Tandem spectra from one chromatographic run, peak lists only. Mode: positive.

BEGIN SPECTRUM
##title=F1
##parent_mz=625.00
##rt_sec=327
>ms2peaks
83.0606: 28
91.0547: 21
95.0862: 20
105.0699: 20
107.0501: 26
112.1127: 74
121.0290: 31
123.0811: 100
135.0816: 27
165.1390: 32
166.0870: 31
222.1273: 22
223.1362: 23
226.1593: 30
228.1746: 28
230.1913: 29
238.1594: 36
240.1756: 43
247.2183: 69
449.1806: 33
494.2708: 58
494.7705: 23
END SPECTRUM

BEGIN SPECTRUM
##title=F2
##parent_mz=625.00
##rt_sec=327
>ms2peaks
91.0545: 19
95.0856: 20
105.0704: 22
107.0497: 25
112.1125: 65
121.0291: 33
123.0808: 100
135.0810: 25
165.1381: 23
222.1282: 22
223.1354: 19
226.1584: 26
228.1742: 24
230.1908: 23
238.1597: 31
240.1755: 48
247.2177: 52
292.2274: 19
342.1897: 21
375.2368: 18
449.1811: 41
494.2710: 24
END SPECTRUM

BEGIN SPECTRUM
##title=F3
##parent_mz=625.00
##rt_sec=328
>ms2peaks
91.0548: 20
95.0860: 21
105.0701: 22
107.0501: 26
112.1126: 72
115.0550: 19
121.0290: 27
123.0811: 100
135.0810: 26
165.1386: 19
221.1157: 17
222.1266: 20
226.1598: 29
228.1745: 29
230.1906: 23
238.1601: 37
240.1753: 54
247.2175: 35
292.2277: 28
342.1891: 32
375.2359: 21
449.1812: 59
END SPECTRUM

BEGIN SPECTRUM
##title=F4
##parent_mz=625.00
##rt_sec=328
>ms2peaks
91.0546: 25
95.0859: 23
105.0701: 23
107.0501: 24
112.1126: 89
115.0554: 22
120.0817: 23
121.0294: 27
123.0808: 91
135.0808: 31
221.1172: 21
226.1597: 39
228.1749: 43
230.1907: 30
238.1597: 44
240.1745: 55
242.1901: 23
247.2180: 24
292.2279: 31
342.1897: 55
375.2350: 27
449.1796: 100
END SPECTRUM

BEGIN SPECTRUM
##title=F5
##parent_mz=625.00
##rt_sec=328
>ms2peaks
91.0548: 25
105.0704: 20
112.1124: 83
115.0547: 21
120.0814: 25
123.0809: 58
135.0813: 30
210.1286: 20
221.1169: 21
226.1587: 43
228.1745: 46
230.1905: 28
238.1590: 44
240.1754: 46
242.1900: 20
277.1536: 23
292.2279: 19
342.1896: 40
375.2350: 29
449.1795: 100
450.1832: 23
561.2339: 22
END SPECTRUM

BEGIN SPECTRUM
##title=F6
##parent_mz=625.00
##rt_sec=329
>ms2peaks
91.0544: 27
112.1125: 100
120.0816: 25
123.0808: 50
135.0810: 36
147.0840: 24
210.1286: 23
226.1594: 53
228.1739: 46
230.1911: 32
238.1595: 44
240.1751: 43
241.1232: 22
242.1902: 24
277.1521: 29
309.1689: 21
342.1891: 32
375.2357: 36
449.1807: 86
450.1833: 21
561.2332: 24
564.3627: 21
END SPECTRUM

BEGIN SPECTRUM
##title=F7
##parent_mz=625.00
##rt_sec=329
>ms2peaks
91.0550: 29
105.0708: 24
112.1127: 100
120.0823: 24
123.0816: 41
135.0817: 37
226.1591: 52
228.1742: 38
230.1906: 37
238.1586: 32
240.1750: 32
242.1910: 25
245.0970: 22
277.1551: 22
309.1684: 28
365.1940: 20
375.2364: 30
449.1796: 49
451.2777: 24
467.2277: 24
519.2230: 28
564.3605: 21
END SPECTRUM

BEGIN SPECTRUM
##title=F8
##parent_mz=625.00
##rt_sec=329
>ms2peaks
91.0553: 26
105.0700: 18
112.1126: 100
115.0547: 19
119.0856: 20
120.0821: 20
123.0813: 29
128.0639: 18
135.0809: 33
226.1586: 46
228.1740: 30
230.1904: 35
238.1592: 27
242.1912: 26
245.0975: 33
309.1704: 24
323.1835: 21
375.2357: 29
451.2788: 27
467.2262: 20
516.2822: 20
519.2227: 37
END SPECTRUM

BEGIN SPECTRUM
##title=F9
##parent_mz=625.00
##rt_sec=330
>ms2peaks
91.0546: 25
105.0703: 23
112.1127: 100
115.0538: 19
119.0854: 20
123.0813: 34
135.0813: 35
226.1598: 52
228.1742: 27
230.1903: 37
238.1588: 27
242.1908: 28
245.0959: 29
305.1390: 20
323.1823: 23
365.1947: 18
375.2344: 27
451.2788: 24
467.2234: 18
516.2830: 47
519.2226: 36
581.2581: 20
END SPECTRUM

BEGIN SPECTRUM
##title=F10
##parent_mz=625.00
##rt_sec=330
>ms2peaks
91.0546: 28
105.0707: 23
112.1124: 100
115.0543: 22
119.0859: 20
123.0812: 34
135.0809: 35
226.1594: 59
228.1752: 22
230.1907: 39
238.1599: 29
240.1030: 26
242.1902: 26
245.0970: 23
289.2288: 30
323.1825: 22
340.1911: 35
375.2350: 28
516.2825: 87
516.7837: 38
519.2203: 23
581.2585: 22
END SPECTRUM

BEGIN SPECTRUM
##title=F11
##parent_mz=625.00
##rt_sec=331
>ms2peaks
91.0545: 20
112.1126: 71
115.0545: 18
123.0813: 21
135.0813: 23
211.1365: 18
226.1597: 46
228.1742: 19
230.1914: 26
238.1589: 18
240.1026: 32
242.1906: 19
258.1130: 21
289.2288: 19
323.1830: 16
340.1920: 45
365.1935: 17
375.2362: 16
516.2827: 100
516.7855: 51
517.2849: 19
581.2594: 16
END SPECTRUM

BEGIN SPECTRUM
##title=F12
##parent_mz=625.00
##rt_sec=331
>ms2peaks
91.0551: 14
112.1127: 44
115.0545: 11
121.0285: 12
123.0806: 14
133.0862: 11
135.0810: 17
211.1347: 14
226.1593: 26
230.1909: 14
238.1584: 11
240.1025: 35
258.1131: 23
289.2287: 11
340.1913: 52
341.1943: 12
362.1723: 16
375.2379: 11
516.2830: 100
516.7850: 48
517.2860: 16
524.2686: 11
END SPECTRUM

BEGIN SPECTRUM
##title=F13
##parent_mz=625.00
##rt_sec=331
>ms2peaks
91.0550: 14
112.1124: 40
115.0546: 10
121.0289: 16
123.0820: 14
133.0877: 14
135.0815: 18
211.1343: 13
226.1591: 21
230.1903: 13
240.1025: 47
258.1135: 35
340.1915: 70
341.1943: 18
362.1728: 20
375.2350: 10
391.1747: 21
447.2015: 10
516.2836: 100
516.7848: 45
517.2845: 16
524.2719: 11
END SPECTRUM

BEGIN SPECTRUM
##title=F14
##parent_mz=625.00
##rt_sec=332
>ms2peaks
91.0546: 17
105.0700: 13
112.1126: 46
115.0549: 13
121.0289: 24
123.0814: 16
133.0875: 14
135.0817: 23
226.1588: 19
230.1908: 16
240.1028: 69
258.1137: 48
340.1915: 100
341.1948: 24
362.1735: 30
391.1744: 53
392.1763: 13
447.2002: 15
516.2833: 83
516.7850: 39
517.2855: 14
523.2710: 14
END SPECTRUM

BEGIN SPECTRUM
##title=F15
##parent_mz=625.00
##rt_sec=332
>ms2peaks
91.0548: 18
105.0701: 14
112.1126: 53
121.0287: 26
123.0815: 22
135.0811: 24
138.0558: 13
226.1584: 18
230.1904: 19
240.1021: 68
242.1896: 13
258.1131: 49
277.1432: 13
340.1909: 100
341.1942: 26
362.1728: 29
391.1730: 99
392.1775: 21
447.2009: 16
516.2825: 48
516.7833: 22
523.2739: 14
END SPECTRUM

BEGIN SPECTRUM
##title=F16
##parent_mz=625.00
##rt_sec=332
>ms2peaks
91.0550: 12
105.0704: 10
112.1126: 37
115.0554: 11
121.0293: 15
123.0816: 19
135.0811: 16
226.1607: 11
230.1907: 13
240.1025: 31
242.1909: 11
258.1136: 24
277.1428: 11
321.2548: 13
340.1916: 45
341.1950: 12
362.1748: 13
391.1734: 100
392.1777: 20
431.2250: 11
516.2843: 16
523.2724: 9
END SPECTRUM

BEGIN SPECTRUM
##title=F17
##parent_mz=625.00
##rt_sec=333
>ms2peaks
91.0550: 11
105.0706: 9
112.1126: 31
121.0294: 10
123.0820: 20
135.0808: 13
199.1361: 8
226.1586: 9
228.1745: 13
230.1909: 12
240.1034: 13
242.1900: 8
258.1129: 10
277.1437: 12
321.2548: 13
340.1909: 19
391.1731: 100
392.1769: 20
431.2253: 10
464.3090: 8
564.3621: 9
599.2610: 9
END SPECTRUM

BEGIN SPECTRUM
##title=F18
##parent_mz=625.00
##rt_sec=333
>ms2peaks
91.0548: 9
105.0706: 8
107.0499: 8
112.1125: 28
121.0288: 8
123.0814: 22
135.0810: 11
199.1360: 12
226.1592: 9
228.1750: 18
230.1908: 9
242.1900: 9
277.1429: 9
305.2599: 8
321.2541: 9
340.1911: 8
391.1733: 100
392.1764: 20
464.3079: 8
564.3621: 9
599.2604: 9
601.2645: 8
END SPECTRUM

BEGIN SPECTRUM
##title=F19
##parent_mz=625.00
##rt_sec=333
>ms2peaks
91.0549: 8
105.0708: 7
107.0498: 8
109.0658: 6
112.1127: 24
121.0290: 6
123.0818: 24
135.0809: 10
199.1361: 12
226.1595: 9
228.1748: 16
230.1907: 8
238.1595: 6
242.1905: 7
277.1415: 7
305.2593: 7
391.1736: 100
392.1776: 21
464.3083: 7
564.3630: 7
599.2592: 6
601.2634: 9
END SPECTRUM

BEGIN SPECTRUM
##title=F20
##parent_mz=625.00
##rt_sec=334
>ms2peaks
91.0548: 6
105.0703: 6
107.0499: 7
112.1125: 18
115.0544: 5
121.0290: 6
123.0815: 21
135.0820: 8
136.0773: 5
199.1365: 8
226.1596: 7
228.1747: 10
230.1901: 5
238.1591: 4
242.1917: 6
277.1440: 5
305.2588: 5
391.1732: 100
392.1770: 19
393.1825: 5
564.3612: 5
601.2635: 7
END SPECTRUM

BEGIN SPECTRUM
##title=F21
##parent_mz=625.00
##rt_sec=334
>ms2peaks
91.0549: 4
105.0703: 5
107.0498: 6
109.0660: 4
112.1127: 15
115.0547: 4
121.0288: 5
123.0815: 19
135.0812: 6
136.0772: 5
199.1365: 4
226.1594: 5
228.1745: 7
238.1599: 4
242.1914: 4
252.1746: 4
277.1428: 4
312.1964: 4
391.1738: 100
392.1778: 20
393.1830: 4
601.2634: 4
END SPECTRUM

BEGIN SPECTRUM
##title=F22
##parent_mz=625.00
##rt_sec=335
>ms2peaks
91.0547: 4
95.0860: 4
105.0703: 5
107.0496: 6
109.0649: 4
112.1127: 16
115.0547: 4
121.0287: 6
123.0810: 20
135.0809: 6
136.0778: 4
172.1128: 4
226.1598: 4
228.1746: 7
230.1900: 4
238.1598: 4
242.1913: 4
277.1425: 4
391.1733: 100
392.1769: 21
393.1827: 5
538.2969: 4
END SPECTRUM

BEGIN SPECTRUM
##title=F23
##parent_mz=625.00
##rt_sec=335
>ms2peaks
91.0547: 10
105.0702: 9
107.0500: 8
112.1122: 30
119.0853: 7
123.0810: 27
135.0816: 13
172.1123: 11
226.1597: 7
228.1749: 16
230.1908: 7
238.1583: 9
240.1753: 16
242.1898: 7
277.1439: 7
391.1733: 100
392.1763: 19
398.2193: 8
413.1215: 9
423.3612: 9
538.2960: 27
538.7976: 12
END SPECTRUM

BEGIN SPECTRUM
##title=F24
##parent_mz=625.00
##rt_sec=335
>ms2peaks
91.0545: 18
105.0701: 15
112.1125: 63
119.0862: 15
123.0811: 39
128.0628: 14
135.0813: 27
172.1119: 20
228.1744: 40
230.1912: 14
238.1591: 20
240.1754: 46
242.1918: 15
391.1739: 95
392.1765: 17
398.2201: 14
413.1202: 20
419.2624: 14
423.3624: 26
538.2965: 100
538.7979: 46
539.2971: 18
END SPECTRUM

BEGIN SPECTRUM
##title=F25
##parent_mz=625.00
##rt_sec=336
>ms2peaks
91.0541: 13
105.0341: 11
105.0702: 12
112.1126: 44
119.0858: 11
123.0812: 19
133.0879: 13
135.0808: 16
172.1125: 14
213.1523: 12
223.1350: 10
228.1750: 32
238.1586: 19
240.1756: 43
242.1904: 11
391.1739: 25
413.1220: 14
423.3621: 17
535.2892: 12
538.2960: 100
538.7974: 47
539.2988: 19
END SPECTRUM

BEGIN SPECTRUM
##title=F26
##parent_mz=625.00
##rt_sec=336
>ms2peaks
91.0547: 13
105.0701: 10
112.1124: 42
115.0550: 10
119.0859: 11
123.0805: 16
133.0868: 13
135.0809: 18
165.1383: 11
172.1123: 11
213.1510: 11
226.1587: 11
228.1746: 30
238.1595: 23
240.1752: 51
242.1919: 12
423.3622: 15
535.2899: 11
538.2959: 100
538.7980: 48
539.2976: 20
546.2819: 13
END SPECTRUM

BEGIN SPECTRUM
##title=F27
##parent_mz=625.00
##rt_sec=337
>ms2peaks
91.0549: 18
105.0697: 15
112.1125: 62
119.0859: 15
123.0805: 22
135.0813: 27
213.1522: 14
226.1596: 16
228.1745: 36
230.1902: 14
238.1595: 50
240.1752: 78
241.1786: 14
242.1900: 15
423.1656: 15
423.3620: 37
505.3718: 21
538.2963: 100
538.7975: 45
539.2962: 18
545.2836: 16
546.2806: 14
END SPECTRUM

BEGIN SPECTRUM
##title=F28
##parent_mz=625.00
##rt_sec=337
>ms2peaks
91.0546: 24
105.0705: 20
112.1123: 86
119.0858: 21
123.0811: 32
135.0805: 45
210.1294: 22
226.1583: 25
228.1745: 35
238.1593: 85
240.1749: 100
242.1892: 20
244.2063: 19
286.0904: 20
423.3620: 82
424.3668: 26
441.3729: 26
505.3730: 32
538.2957: 69
538.7983: 29
545.2875: 23
599.3946: 25
END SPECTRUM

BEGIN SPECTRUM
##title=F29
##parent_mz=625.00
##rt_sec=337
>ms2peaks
91.0545: 22
112.1125: 81
115.0544: 20
123.0809: 25
135.0809: 45
210.1267: 20
226.1589: 27
228.1736: 23
230.1907: 20
238.1595: 76
240.1755: 83
242.1897: 21
244.2067: 21
286.0915: 18
423.3624: 100
424.3659: 30
441.3728: 28
505.3738: 23
538.2961: 30
563.2492: 19
581.3817: 18
599.3937: 29
END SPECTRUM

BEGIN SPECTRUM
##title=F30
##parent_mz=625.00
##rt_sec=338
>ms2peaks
91.0545: 28
105.0701: 21
112.1120: 95
115.0551: 21
119.0857: 21
123.0809: 33
135.0808: 51
146.0607: 27
210.1279: 27
226.1599: 31
230.1909: 21
238.1596: 59
240.1746: 81
242.1905: 24
244.2058: 23
265.1072: 22
423.3620: 100
424.3656: 28
441.3723: 33
479.1540: 23
563.2495: 28
599.3936: 32
END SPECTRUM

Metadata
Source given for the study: cover crops
Study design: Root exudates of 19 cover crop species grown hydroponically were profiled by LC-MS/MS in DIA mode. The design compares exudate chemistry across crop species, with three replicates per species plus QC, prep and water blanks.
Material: root exudate
Setting: hydroponic
Method: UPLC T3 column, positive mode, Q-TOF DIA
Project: CoverCrop RootExudates LCMS/MS DIA
Keywords: cover crops, root exudates
